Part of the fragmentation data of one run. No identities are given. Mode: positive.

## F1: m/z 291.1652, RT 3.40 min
mass/charge  INTENSITY
=========================
101.055      8
105.069      3
111.042      23
129.053      23
130.058      4
133.076      3
159.072      3
183.101      11
185.073      3
191.061      5
199.146      4
201.110      100
202.111      14
240.111      3
240.157      5
252.115      3
256.162      6
273.167      38
275.194      4
289.108      6

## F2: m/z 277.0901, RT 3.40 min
mass/charge  INTENSITY
=========================
98.978       56
107.048      53
120.993      53
123.115      61
127.071      61
135.080      58
141.959      97
149.101      64
176.985      53
177.162      64
185.006      64
185.138      53
185.168      58
188.811      58
189.123      53
193.157      44
197.072      50
201.040      56
205.045      56
215.145      53
224.054      53
224.170      53
229.121      64
233.150      58
235.076      56
237.095      100
255.046      53
258.193      53
261.131      58
261.195      53
262.141      69
271.084      72
275.077      42
275.125      64

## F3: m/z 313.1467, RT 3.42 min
mass/charge  INTENSITY
=========================
105.032      33
106.082      7
109.104      8
116.069      6
121.028      8
123.080      6
125.062      7
130.069      6
135.111      6
145.093      6
149.059      100
150.060      6
155.105      6
163.074      7
169.118      6
170.071      6
187.099      6
196.070      6
199.141      6
202.073      6
209.069      8
214.082      6
218.063      6
227.139      6
229.085      7
230.037      6
238.103      7
251.061      6
253.082      6
257.189      10
263.239      6
271.071      6
271.113      7
277.206      6
293.207      6
311.185      7

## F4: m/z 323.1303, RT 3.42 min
mass/charge  INTENSITY
=========================
97.061       29
105.072      26
107.046      33
109.065      31
149.020      27
149.092      24
153.052      27
155.103      26
159.082      27
165.014      26
173.092      27
177.091      28
181.079      35
183.100      35
187.061      26
190.095      31
195.172      27
202.064      29
203.021      31
218.092      27
225.076      36
229.089      28
234.074      32
239.104      41
240.003      26
256.057      29
269.045      36
271.172      26
285.060      26
287.118      31
289.136      26
291.145      27
303.072      59
303.281      27
321.111      42
321.158      100

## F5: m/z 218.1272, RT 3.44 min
mass/charge  INTENSITY
=========================
98.001       3
99.045       5
101.060      3
105.032      8
111.043      17
120.980      3
129.052      24
130.060      3
133.047      4
135.082      4
137.098      4
138.047      5
138.999      3
139.018      4
153.025      4
157.057      4
165.088      3
177.093      3
178.058      3
182.967      3
183.097      9
184.106      4
187.078      3
196.086      3
196.917      3
198.186      3
201.111      100
201.178      4
202.114      16

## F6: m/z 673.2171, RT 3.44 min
mass/charge  INTENSITY
=========================
109.100      4
123.058      5
151.039      7
153.052      8
180.053      5
181.048      100
182.051      19
199.059      13
235.085      5
250.124      4
255.097      6
273.177      4
277.111      5
313.088      13
313.137      6
314.088      6
314.145      7
315.125      5
325.092      5
330.137      4
331.151      25
332.150      5
343.099      38
343.157      4
344.102      8
345.104      6
409.249      6
422.169      4
430.076      6
489.960      5
513.175      4
531.186      5
555.222      4
631.158      4
637.237      6
639.226      5

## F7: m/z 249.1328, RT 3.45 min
mass/charge  INTENSITY
=========================
99.041       49
105.030      44
105.068      44
107.052      44
123.044      51
123.080      63
134.099      53
135.043      56
141.072      67
147.078      49
148.129      44
150.088      47
173.128      47
188.063      60
189.087      51
192.104      47
192.164      44
193.122      47
197.057      51
202.078      56
203.055      44
207.115      44
207.183      79
213.138      35
215.145      51
219.097      47
220.090      47
223.100      53
229.094      47
230.109      58
233.151      100
247.132      49

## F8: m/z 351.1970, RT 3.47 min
mass/charge  INTENSITY
=========================
107.047      26
116.060      23
117.072      20
143.079      27
146.038      20
151.093      20
155.174      19
164.007      21
164.081      27
165.083      20
167.064      27
171.097      24
185.073      19
187.107      20
193.116      21
195.102      20
197.076      19
199.105      20
214.105      22
216.100      20
235.170      20
247.052      32
250.179      20
251.124      22
272.142      21
278.104      26
289.089      27
295.073      20
297.180      20
299.147      23
305.112      20
314.042      24
333.171      20
335.180      21
349.154      53
349.199      100

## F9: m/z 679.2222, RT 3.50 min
mass/charge  INTENSITY
=========================
118.070      4
131.078      4
150.066      4
176.076      4
181.045      7
219.102      4
220.019      4
249.090      5
266.089      4
268.078      4
269.825      4
271.100      4
310.781      4
335.180      7
337.102      46
337.188      6
338.108      10
362.184      6
365.133      100
365.198      7
366.136      19
389.225      4
393.240      4
398.116      4
399.089      4
407.738      4
436.171      4
439.244      5
441.167      4
442.258      4
458.110      4
487.281      5
499.961      5
562.662      4
595.285      5
677.372      4

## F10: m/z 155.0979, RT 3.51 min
mass/charge  INTENSITY
=========================
91.051       5
92.054       5
93.067       25
94.885       5
95.048       9
95.084       61
99.042       16
99.079       17
100.989      5
101.058      14
103.053      4
105.027      6
109.068      6
109.099      100
110.103      23
111.078      9
113.058      19
116.973      11
119.085      34
119.139      5
120.084      5
124.048      6
124.087      7
127.109      20
128.113      5
135.118      13
136.116      14
137.094      31
138.100      9
141.067      7
153.091      6
153.126      5

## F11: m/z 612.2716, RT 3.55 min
mass/charge  INTENSITY
=========================
107.047      39
115.036      13
133.048      14
139.074      7
147.079      15
151.935      7
179.102      8
181.049      9
187.045      11
191.066      8
207.063      8
214.091      15
231.069      7
254.152      8
277.089      13
279.137      8
282.963      8
283.168      100
284.172      23
295.101      40
301.176      15
307.167      32
308.170      18
337.117      8
339.130      13
343.193      14
348.112      8
349.179      18
350.181      16
365.137      8
379.194      12
419.260      8
434.225      11
440.091      8
481.265      12
609.233      8

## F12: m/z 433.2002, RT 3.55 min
mass/charge  INTENSITY
=========================
105.037      9
107.048      34
115.058      9
121.059      12
128.059      14
131.049      18
132.051      15
133.062      19
134.073      9
143.084      8
145.069      11
147.076      15
149.059      16
157.062      11
173.094      10
187.111      18
188.110      13
189.119      10
197.092      9
211.105      12
213.129      17
233.073      11
245.135      16
271.156      9
307.166      100
308.170      47
313.088      9
317.108      10
333.179      10
334.068      10
349.174      31
351.019      10
361.176      53
379.189      14
394.143      9
433.206      10

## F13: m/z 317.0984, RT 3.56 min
mass/charge  INTENSITY
=========================
98.978       5
103.052      5
105.033      33
107.048      6
116.970      5
123.075      5
124.079      5
149.059      100
150.061      20
151.064      6
155.066      5
159.996      5
162.007      5
165.088      5
170.998      5
177.089      11
177.130      6
179.107      5
185.038      5
189.093      5
190.127      6
200.944      5
216.103      5
229.070      5
248.147      6
249.081      5
251.084      6
263.011      6
268.091      7
269.003      5
291.032      10
297.212      5
299.147      12
299.182      9
308.099      5
309.056      7

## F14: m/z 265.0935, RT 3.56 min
mass/charge  INTENSITY
=========================
106.038      8
107.076      8
111.987      9
115.055      41
116.056      8
125.093      8
128.060      12
129.069      8
132.081      8
144.053      9
145.064      30
147.043      28
157.025      16
162.057      10
172.131      9
173.058      85
174.074      9
189.093      8
190.060      24
191.068      13
193.094      9
201.054      8
202.101      8
203.065      25
204.072      13
205.084      100
206.083      23
211.035      9
217.030      8
217.084      33
218.042      10
218.088      14
219.098      16
223.093      13
235.093      32
246.989      9

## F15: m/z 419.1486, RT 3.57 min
mass/charge  INTENSITY
=========================
115.053      10
117.068      16
128.063      5
145.062      24
155.057      9
156.055      12
167.068      28
173.057      24
174.063      6
190.060      16
191.068      9
193.087      6
203.070      8
205.084      100
206.089      15
208.051      7
215.061      5
217.084      52
218.087      9
223.095      15
226.062      5
235.093      40
236.040      6
236.096      5
247.096      15
254.053      5
265.105      35
292.071      5
293.080      5
330.107      27
331.112      10
351.120      9
383.148      38
384.152      6
401.158      26
417.187      6

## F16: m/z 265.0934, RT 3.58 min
mass/charge  INTENSITY
=========================
99.047       7
102.041      6
111.044      6
115.051      22
117.067      7
121.100      7
123.036      6
130.037      12
131.089      7
132.052      7
145.063      32
147.042      20
152.016      8
171.113      8
173.058      86
174.060      9
187.081      9
190.059      37
191.064      11
193.111      8
203.067      34
203.137      12
204.030      7
204.077      10
205.084      100
206.087      27
207.133      12
217.083      51
218.086      10
226.091      7
227.187      6
235.094      8
246.084      6
247.092      10
259.101      6
263.122      12

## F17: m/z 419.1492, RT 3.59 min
mass/charge  INTENSITY
=========================
115.052      19
117.068      18
128.060      10
129.067      11
143.047      19
145.063      41
155.060      10
167.068      33
173.058      25
174.061      11
175.038      11
181.044      11
187.074      10
190.060      41
191.066      14
203.069      10
205.084      100
206.087      17
208.051      19
217.084      64
223.094      12
231.055      11
235.093      37
236.093      10
247.091      29
255.056      10
265.104      33
266.118      10
330.109      28
331.112      25
351.127      14
371.147      19
383.145      53
401.155      34
402.158      19
417.177      17

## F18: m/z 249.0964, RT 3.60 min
mass/charge  INTENSITY
=========================
107.062      49
109.100      54
123.080      64
147.118      49
167.012      49
175.143      54
183.072      62
184.117      59
193.097      64
193.122      41
195.113      67
198.110      51
201.023      49
205.114      49
212.138      54
213.135      56
215.139      49
223.011      51
231.136      100
240.114      54
245.059      49
247.091      69
247.233      56

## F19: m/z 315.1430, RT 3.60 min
mass/charge  INTENSITY
=========================
99.043       5
105.033      29
105.068      12
106.033      9
107.048      100
108.052      15
108.072      4
111.078      4
121.063      8
128.142      6
133.062      62
134.065      8
147.063      4
149.058      85
150.065      7
153.070      5
157.065      6
167.105      5
173.094      4
177.091      11
178.093      4
181.127      4
185.098      6
189.114      4
191.104      13
197.045      5
208.106      5
209.114      5
219.044      5
259.167      5
263.176      5
281.176      5
283.186      4
299.088      5
306.134      5
313.156      7

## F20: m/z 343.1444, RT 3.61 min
mass/charge  INTENSITY
=========================
97.023       4
98.064       6
98.978       5
105.032      47
106.034      15
107.051      5
122.036      5
125.097      5
132.097      5
132.994      5
133.070      6
133.101      5
137.028      7
151.039      6
151.076      5
155.113      6
163.073      100
164.079      12
182.108      4
183.100      5
184.168      8
187.069      5
191.099      4
209.116      9
255.024      5
256.073      5
259.168      6
267.160      5
281.043      5
285.064      6
289.176      7
291.197      5
304.081      5
309.164      9
334.115      5
341.193      5

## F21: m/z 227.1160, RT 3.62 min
mass/charge  INTENSITY
=========================
91.052       13
95.083       15
99.043       9
107.047      8
107.084      14
111.040      10
121.063      24
121.097      12
123.078      13
127.073      9
127.110      14
135.114      29
136.118      22
145.099      35
147.044      8
149.058      49
150.060      14
150.095      9
156.090      9
163.109      100
164.114      14
167.141      11
173.128      11
181.119      33
182.122      14
184.079      8
186.961      8
193.113      8
194.062      10
202.056      10
209.115      70
210.087      11
210.116      15
218.101      11
225.115      9
225.143      11

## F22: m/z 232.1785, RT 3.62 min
mass/charge  INTENSITY
=========================
105.034      15
106.085      100
107.088      11
108.093      6
111.031      6
121.057      7
127.112      8
133.097      7
137.025      6
143.031      8
145.062      7
153.128      6
156.010      6
158.959      7
171.136      68
172.138      8
178.995      6
179.139      6
187.127      8
190.082      6
193.130      10
195.069      7
197.118      6
209.069      8
212.088      6
213.074      7
214.177      14
215.064      8
222.216      8
225.061      8
230.082      7
230.208      6

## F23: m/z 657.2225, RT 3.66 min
mass/charge  INTENSITY
=========================
107.045      12
108.052      7
123.943      7
140.044      10
149.056      7
157.061      11
167.079      7
169.088      13
173.062      7
181.047      100
182.051      10
191.069      10
191.099      10
237.147      11
241.070      8
249.162      7
253.154      8
286.179      7
297.141      7
301.100      7
321.144      9
322.153      14
325.091      9
338.099      10
339.156      9
343.098      63
344.101      18
345.102      9
366.133      8
404.248      8
415.134      9
453.119      8
526.725      8
584.666      7
633.667      7
637.385      9

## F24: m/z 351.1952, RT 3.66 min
mass/charge  INTENSITY
=========================
105.070      24
115.035      24
117.069      32
125.026      24
137.053      24
146.993      26
161.062      24
181.049      25
185.104      31
188.017      29
193.119      32
209.076      20
211.096      22
211.148      31
215.148      28
219.135      26
222.097      27
241.159      29
255.091      26
261.147      22
263.120      24
265.139      25
295.100      27
296.112      35
312.086      29
317.173      22
327.156      22
331.172      25
333.194      22
349.165      29
349.197      100

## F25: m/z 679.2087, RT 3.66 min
mass/charge  INTENSITY
=========================
116.067      5
120.057      5
131.983      4
163.071      6
193.097      4
219.047      4
235.057      4
244.095      4
250.142      7
252.137      6
269.166      5
277.064      4
277.193      4
293.027      5
333.167      4
335.180      7
336.190      5
337.103      56
338.104      14
365.132      100
365.185      8
366.023      5
366.132      19
367.203      6
372.890      5
377.225      4
386.144      4
395.091      5
411.730      4
422.114      6
434.258      4
530.212      4
531.550      5
577.066      4
615.250      4
628.323      4

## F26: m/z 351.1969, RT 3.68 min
mass/charge  INTENSITY
=========================
99.041       19
117.068      10
123.080      12
135.077      10
139.109      10
141.113      13
159.110      11
171.097      11
174.040      11
175.080      13
177.056      13
181.065      13
190.070      11
202.102      10
205.080      11
215.090      11
224.078      10
224.855      11
235.167      14
236.162      12
239.092      14
249.043      11
255.103      10
259.207      11
260.171      11
261.182      11
264.974      11
272.119      14
272.152      20
289.147      11
293.078      11
317.168      13
335.224      27
336.179      12
349.165      50
349.197      100

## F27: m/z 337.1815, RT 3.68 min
mass/charge  INTENSITY
=========================
101.019      21
135.077      18
136.043      27
143.088      23
151.095      17
154.072      21
177.080      18
183.099      22
213.042      18
216.144      20
233.116      23
272.155      21
279.146      20
293.030      20
303.046      17
317.174      20
318.167      24
335.146      35
335.182      100
335.221      56

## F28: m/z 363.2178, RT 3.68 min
mass/charge  INTENSITY
=========================
105.030      34
106.036      26
110.072      18
127.104      19
155.105      24
161.047      16
163.073      100
163.107      16
164.077      26
165.083      14
167.072      14
168.057      16
183.102      15
185.090      15
187.132      16
191.069      23
192.081      19
193.119      16
195.097      38
201.090      22
211.065      18
217.145      18
223.121      15
228.048      15
229.073      16
239.055      14
272.093      16
308.189      16
327.142      16
327.210      15
333.082      16
341.026      15
345.191      18
345.227      36
361.157      36
361.190      24

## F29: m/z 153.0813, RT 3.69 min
mass/charge  INTENSITY
=========================
91.053       39
92.998       20
93.081       16
95.085       50
99.075       20
105.070      16
107.082      15
109.100      69
111.073      20
113.059      33
113.091      17
113.962      17
117.067      17
119.083      71
127.108      15
129.021      15
133.056      17
135.077      33
135.098      20
136.124      17
137.095      100
144.039      15
146.024      17
148.994      17

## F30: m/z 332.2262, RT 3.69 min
mass/charge  INTENSITY
=========================
94.039       6
105.032      33
111.048      6
113.064      8
134.065      7
137.057      8
149.058      100
149.108      5
150.062      27
151.074      6
155.100      5
163.080      7
172.076      6
173.079      6
183.134      7
203.032      7
217.153      6
237.153      6
251.121      7
258.151      6
261.182      6
264.205      7
265.104      6
267.085      6
271.120      8
276.165      5
279.067      5
279.194      7
280.197      7
290.050      5
291.053      5
295.192      6
297.169      5
297.207      4
298.219      5
330.234      6

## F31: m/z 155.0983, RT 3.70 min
mass/charge  INTENSITY
=========================
77.918       7
91.054       15
93.071       7
95.047       12
95.084       71
96.087       21
97.027       6
97.988       6
99.044       17
99.078       16
107.041      13
109.066      7
109.100      100
110.100      9
113.041      7
113.059      28
113.963      6
115.039      14
119.084      37
124.043      7
127.111      27
133.054      6
136.867      7
137.094      61
138.097      20
140.987      7
141.006      6
141.046      7
142.053      15
147.030      6
151.004      8

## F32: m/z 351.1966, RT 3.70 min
mass/charge  INTENSITY
=========================
92.056       12
105.072      8
119.085      26
135.080      13
150.129      15
168.106      14
203.174      15
212.103      14
221.112      14
225.075      15
229.160      14
233.109      14
233.156      14
253.139      14
257.153      13
262.105      14
263.159      14
272.100      12
273.071      14
273.181      14
274.107      18
277.111      18
278.124      14
288.110      13
289.282      13
305.176      14
306.210      13
314.219      17
319.190      16
334.192      14
335.217      12
349.062      12
349.154      31
349.200      100

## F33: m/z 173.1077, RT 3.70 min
mass/charge  INTENSITY
=========================
91.050       6
95.050       5
95.084       24
99.077       5
106.991      5
109.063      6
109.099      37
110.971      5
113.057      14
116.069      5
119.083      17
120.087      7
127.110      15
129.087      6
130.005      5
131.923      6
137.094      21
138.094      12
155.105      100
156.107      11
157.018      5
157.110      5
171.099      9

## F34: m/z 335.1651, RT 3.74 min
mass/charge  INTENSITY
=========================
105.032      59
121.028      32
123.041      32
126.095      32
133.091      34
149.058      100
149.081      47
150.059      86
151.034      32
151.065      27
155.046      90
193.100      39
196.061      37
199.068      41
209.042      32
210.136      32
216.129      56
229.094      42
239.162      27
250.904      34
271.054      36
277.134      34
279.120      39
280.190      36
290.070      51
316.135      32
317.129      25
317.165      36
317.200      39
319.280      25
333.163      49
333.203      37

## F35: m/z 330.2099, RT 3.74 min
mass/charge  INTENSITY
=========================
105.031      27
121.098      8
123.119      6
133.008      5
135.040      5
139.111      5
149.058      100
150.061      9
151.010      5
153.106      5
158.096      5
159.120      5
163.071      5
171.110      5
174.134      6
183.072      5
183.101      5
193.133      5
193.160      5
195.047      5
201.031      7
209.121      6
210.115      5
211.134      6
229.082      5
234.065      5
242.089      7
248.062      5
260.168      5
265.178      5
272.083      6
274.184      5
293.201      5
295.185      26
299.087      10
328.261      5

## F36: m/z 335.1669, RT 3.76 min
mass/charge  INTENSITY
=========================
105.029      52
106.034      23
107.083      35
133.081      27
135.038      28
136.121      28
149.057      46
150.062      86
150.088      32
151.064      100
179.104      31
181.089      27
201.164      30
233.113      31
237.088      28
241.119      34
242.111      39
257.979      28
258.091      27
281.196      35
299.154      27
300.097      32
302.181      32
307.108      34
314.095      32
316.680      28
317.175      27
319.225      46
319.289      35
333.167      23

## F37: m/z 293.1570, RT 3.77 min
mass/charge  INTENSITY
=========================
107.083      59
109.061      45
111.042      52
113.026      45
120.081      48
123.077      91
127.113      100
131.050      45
131.079      52
133.100      52
147.080      50
163.107      61
166.987      57
192.073      50
192.104      52
197.111      77
201.112      89
209.079      66
209.115      86
212.187      68
215.157      48
217.188      57
223.075      61
233.146      48
235.173      61
237.083      64
240.129      52
242.080      66
245.193      52
247.135      66
249.187      48
251.146      45
253.132      50
274.703      59
275.168      50
276.111      55

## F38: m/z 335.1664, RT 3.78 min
mass/charge  INTENSITY
=========================
105.030      67
106.071      50
112.992      48
119.078      40
121.081      40
125.097      42
135.078      77
135.112      40
147.114      44
149.059      79
150.061      75
151.074      58
153.017      65
158.073      46
162.988      44
167.067      35
181.065      60
189.131      40
203.072      44
222.071      46
226.058      58
228.048      52
246.084      54
253.177      40
256.067      48
256.105      46
262.962      46
264.111      48
277.203      50
293.184      44
298.199      40
303.087      50
333.162      100
333.199      56

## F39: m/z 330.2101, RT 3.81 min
mass/charge  INTENSITY
=========================
105.032      18
105.070      6
107.085      10
109.063      5
122.078      5
127.071      6
134.113      7
145.095      5
149.057      100
149.096      6
150.061      7
155.108      5
159.090      6
173.066      5
185.114      5
197.082      7
209.118      16
210.117      5
211.125      6
212.100      5
227.049      5
228.087      5
248.165      5
256.117      6
258.107      6
258.164      5
260.168      5
277.166      7
278.190      5
295.190      33
295.691      5
299.092      5
313.206      7
313.275      5
315.125      6
328.234      6

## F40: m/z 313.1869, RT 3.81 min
mass/charge  INTENSITY
=========================
105.033      32
109.064      8
125.096      11
127.075      7
127.109      7
147.116      14
149.058      100
155.104      8
169.121      13
173.092      7
173.115      8
175.142      8
177.089      8
180.990      9
187.091      7
189.127      7
190.092      15
194.167      7
201.076      7
207.136      10
209.115      13
210.121      8
212.171      8
213.167      8
223.088      8
245.115      9
248.999      7
275.214      10
278.184      7
293.218      7
294.172      7
295.189      8
296.183      8
301.110      7
307.882      7
311.139      7

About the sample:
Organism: Homo sapiens
Mass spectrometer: maXis
Material: skin swab
Dataset: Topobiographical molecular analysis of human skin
